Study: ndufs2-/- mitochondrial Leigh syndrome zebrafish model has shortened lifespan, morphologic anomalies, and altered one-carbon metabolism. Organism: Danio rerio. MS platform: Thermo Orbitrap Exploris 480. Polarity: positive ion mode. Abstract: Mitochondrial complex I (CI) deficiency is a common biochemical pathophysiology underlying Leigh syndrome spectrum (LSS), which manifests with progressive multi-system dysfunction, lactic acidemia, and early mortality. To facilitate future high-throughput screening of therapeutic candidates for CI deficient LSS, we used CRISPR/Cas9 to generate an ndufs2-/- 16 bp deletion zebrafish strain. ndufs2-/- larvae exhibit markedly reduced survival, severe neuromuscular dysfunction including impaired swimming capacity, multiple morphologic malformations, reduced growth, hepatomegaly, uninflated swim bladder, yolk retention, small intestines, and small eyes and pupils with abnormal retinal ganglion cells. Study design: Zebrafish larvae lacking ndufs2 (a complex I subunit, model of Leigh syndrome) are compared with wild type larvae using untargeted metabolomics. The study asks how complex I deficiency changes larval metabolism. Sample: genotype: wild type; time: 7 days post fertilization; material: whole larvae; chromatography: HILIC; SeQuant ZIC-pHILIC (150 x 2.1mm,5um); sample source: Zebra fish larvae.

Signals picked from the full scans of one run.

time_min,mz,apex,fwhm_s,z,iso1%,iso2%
1.86,416.216,1.0e5,20,-,-,-
1.86,372.239,9.8e4,14,-,-,-
1.89,302.197,3.2e5,24,-,-,-
1.89,695.360,1.5e5,23,-,-,-
1.89,792.624,1.3e5,23,-,-,-
1.89,760.608,8.7e4,42,-,-,-
1.89,816.624,8.3e4,11,-,-,-
1.89,837.527,7.7e4,7,-,-,-
1.89,167.093,7.3e4,14,-,-,-
1.89,905.596,7.3e4,9,-,-,-
1.91,625.520,1.8e5,52,-,-,-
1.91,637.306,1.1e5,34,-,-,-
1.91,495.365,9.5e4,60,-,-,-
1.91,549.339,6.7e4,10,-,-,-
1.94,478.330,1.4e5,6,-,-,-
1.94,167.155,8.6e4,32,-,-,-
1.94,710.513,8.5e4,39,-,-,-
1.94,794.572,7.6e4,37,-,-,-
1.96,275.069,1.9e5,20,-,-,-
1.96,258.171,1.9e5,47,-,-,-
1.96,358.208,1.4e5,34,-,-,-
1.98,836.524,1.3e5,81,-,-,-
1.98,104.992,1.0e5,26,-,-,-
1.98,214.253,9.3e4,137,-,-,-
2.01,722.513,1.2e5,87,-,-,-
2.01,767.543,9.6e4,122,-,-,-
2.01,772.275,6.7e4,29,-,-,-
2.03,496.327,1.3e5,37,-,-,-
2.06,132.066,6.6e5,293,-,-,-
2.06,136.022,1.7e5,120,-,-,-
2.06,859.531,6.8e4,32,-,-,-
2.08,482.406,1.0e5,27,-,-,-
2.08,593.253,8.7e4,23,-,-,-
2.10,283.176,6.8e4,13,-,-,-
2.13,498.258,8.0e4,37,-,-,-
2.15,505.310,3.8e5,71,-,-,-
2.15,519.326,2.5e5,60,-,-,-
2.15,844.527,1.4e5,106,-,-,-
2.15,193.002,1.4e5,146,-,-,-
2.15,461.284,7.2e4,26,-,-,-
